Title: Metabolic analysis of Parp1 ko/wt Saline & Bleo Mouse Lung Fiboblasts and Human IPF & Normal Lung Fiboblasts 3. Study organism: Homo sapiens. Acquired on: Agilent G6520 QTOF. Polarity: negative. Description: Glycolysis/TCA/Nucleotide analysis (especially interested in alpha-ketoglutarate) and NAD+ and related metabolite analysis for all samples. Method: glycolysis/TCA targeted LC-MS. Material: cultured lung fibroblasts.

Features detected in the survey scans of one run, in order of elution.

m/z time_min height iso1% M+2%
248.074 0.11 2.3e3 - -
293.177 0.18 1.5e3 - -
242.176 0.19 1.3e3 - -
152.932 0.19 1.0e3 - -
312.174 0.19 7.8e2 - -
258.918 0.23 8.0e2 - -
279.228 0.31 8.3e2 - -
187.099 0.33 7.6e2 - -
288.909 0.34 9.4e2 - -
248.076 0.36 2.4e3 - -
242.217 0.36 1.0e3 - -
177.039 0.39 1.2e3 - -
780.025 0.39 9.7e2 - -
293.178 0.46 1.8e3 - -
242.175 0.46 1.0e3 - -
174.955 0.46 1.0e3 - -
274.049 0.48 1.1e3 - -
185.155 0.48 7.7e2 - -
281.249 0.49 1.5e3 29 -
298.997 0.49 8.8e2 - -
379.214 0.53 1.1e3 - -
242.178 0.56 1.3e3 - -
263.051 0.58 1.4e3 - -
312.171 0.58 9.3e2 - -
435.083 0.59 8.7e2 - -
269.245 0.63 1.3e3 - -
299.003 0.64 1.0e3 - -
258.921 0.64 8.6e2 - -
711.968 0.64 7.6e2 - -
248.071 0.66 2.2e3 - -
994.020 0.66 7.6e2 - -
152.930 0.68 1.2e3 - -
279.161 0.68 1.1e3 - -
239.062 0.69 8.9e2 - -
272.885 0.69 7.9e2 - -
279.231 0.69 7.7e2 - -
339.029 0.71 9.2e2 - -
274.053 0.71 8.3e2 - -
1006.981 0.71 8.2e2 - -
271.228 0.71 7.7e2 - -
176.044 0.74 2.6e3 - -
297.152 0.74 1.8e3 - -
299.200 0.74 7.8e2 - -
242.213 0.74 7.7e2 - -
298.999 0.76 1.1e3 - -
593.976 0.76 1.0e3 - -
497.170 0.76 8.6e2 - -
380.983 0.76 7.8e2 - -
209.070 0.77 1.2e3 - -
723.982 0.77 9.1e2 - -
757.978 0.81 9.3e2 - -
481.962 0.81 8.4e2 - -
269.244 0.84 1.3e3 - -
325.014 0.84 1.2e3 - -
116.927 0.84 1.0e3 - -
279.164 0.84 9.4e2 - -
969.001 0.84 8.8e2 - -
135.891 0.84 8.4e2 - -
195.906 0.84 7.8e2 - -
897.018 0.86 1.1e3 - -
165.038 0.86 8.1e2 - -
151.052 0.89 9.0e2 - -
239.059 0.89 8.6e2 - -
286.102 0.89 8.2e2 - -
250.983 0.89 7.7e2 - -
724.486 0.91 1.3e3 - -
305.019 0.91 1.2e3 - -
339.029 0.91 1.1e3 - -
431.087 0.91 8.0e2 - -
347.009 0.92 8.9e2 - -
151.048 0.94 8.9e2 - -
1006.973 0.94 8.1e2 - -
288.908 0.97 1.1e3 - -
177.040 0.99 1.3e3 - -
152.932 0.99 1.0e3 - -
272.882 0.99 8.7e2 - -
271.083 1.02 9.1e2 - -
121.032 1.04 1.7e3 - -
209.068 1.04 1.2e3 - -
305.246 1.04 9.6e2 - -
174.953 1.04 7.6e2 - -
994.025 1.06 8.1e2 - -
242.216 1.06 8.1e2 - -
279.164 1.09 8.8e2 - -
136.932 1.11 8.5e2 - -
263.053 1.12 1.6e3 - -
223.021 1.12 9.8e2 - -
211.062 1.12 8.7e2 - -
608.102 1.12 7.9e2 - -
174.990 1.14 1.5e3 - -
199.168 1.14 1.1e3 - -
828.987 1.14 9.8e2 - -
183.006 1.14 8.7e2 - -
723.487 1.14 8.7e2 - -
286.104 1.16 7.8e2 - -
325.016 1.17 1.3e3 - -
271.227 1.19 8.0e2 - -
248.070 1.22 2.0e3 - -
274.049 1.22 1.1e3 - -
279.160 1.22 9.7e2 - -
